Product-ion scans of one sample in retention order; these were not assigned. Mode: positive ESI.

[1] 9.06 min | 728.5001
major (above 15% of base peak) | 728.4943; 704.4722; 621.4262; 587.3832; 553.5075; 552.5051; 415.2796; 389.2433; 87.0465
minor (below 15%) | 679.4703; 327.8096; 313.1998; 256.8277; 194.9981

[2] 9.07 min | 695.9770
major (above 15% of base peak) | 676.4691; 675.9540; 675.4538; 652.4354; 573.3593; 417.2462; 355.0697; 341.1928; 319.2194; 261.1679; 203.1285; 200.1211; 145.0874; 87.0470

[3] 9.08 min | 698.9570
major (above 15% of base peak) | 698.9566; 355.0733; 299.0619; 87.0463
minor (below 15%) | 675.9520; 675.4567; 647.4358; 417.2450; 371.1073; 359.0270; 356.0757; 341.0191; 285.0142; 149.0471

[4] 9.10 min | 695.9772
major (above 15% of base peak) | 693.1162; 675.9531; 675.4482; 591.3816; 533.3353; 475.2901; 359.0295; 355.0729; 299.0688; 291.2220; 261.1695; 203.1283; 117.0917; 87.0460

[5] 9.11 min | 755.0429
major (above 15% of base peak) | 698.9484; 487.3297; 447.2959; 389.2507; 359.0293; 331.2160; 313.1992; 291.2172; 255.1550; 233.1776; 175.1333; 117.0928; 115.0745; 81.0319

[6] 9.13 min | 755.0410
major (above 15% of base peak) | 737.5029; 603.4161; 447.2989; 313.1980; 291.2145; 244.1653; 233.1752; 186.1231; 175.1333; 173.1201; 157.1211; 117.0911; 115.0767; 99.0812

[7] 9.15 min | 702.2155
major (above 15% of base peak) | 699.4626; 698.9584; 429.0876; 371.1007; 360.0281; 359.0272; 357.0669; 356.0699; 355.0699; 299.0618; 285.0086; 281.0511; 225.0438; 223.0662

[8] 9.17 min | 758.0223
major (above 15% of base peak) | 758.0194; 756.5068; 355.0748; 186.1154; 115.0760
minor (below 15%) | 728.4863; 389.2503; 371.2339; 346.1999; 299.0613; 204.1295; 117.0914; 101.0959; 81.0729

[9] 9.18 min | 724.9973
major (above 15% of base peak) | 704.9818; 704.9731; 552.5075; 551.5060; 261.1689; 203.1310; 145.0864; 117.0907; 87.0466
minor (below 15%) | 704.4814; 698.9812; 591.3717; 233.1770; 229.1414

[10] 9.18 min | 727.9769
major (above 15% of base peak) | 727.9788; 87.0467
minor (below 15%) | 725.8317; 705.4748; 704.9686; 704.4758; 573.3398; 341.1929; 261.1706; 204.1264; 203.1280; 200.1226; 157.1200; 117.0942

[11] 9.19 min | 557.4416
major (above 15% of base peak) | 557.4421
minor (below 15%) | 554.3535; 538.1296; 538.0143; 515.3306; 513.3536; 503.0505; 487.3445; 415.8195; 302.8310; 181.0312; 177.1155; 159.1229; 159.0853

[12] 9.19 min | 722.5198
major (above 15% of base peak) | 707.4601; 573.3718; 552.5051; 551.5079; 515.3209; 399.2377; 341.1911; 233.1797; 203.1307; 175.1337; 145.0887; 117.0920; 97.0639; 87.0461

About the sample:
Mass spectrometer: maxis
Preparation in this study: Untargeted reversed-phase C18 HRLC-MS/MS on a Bruker maxis instrument.
Medium: RPMI
Run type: medium control
Study: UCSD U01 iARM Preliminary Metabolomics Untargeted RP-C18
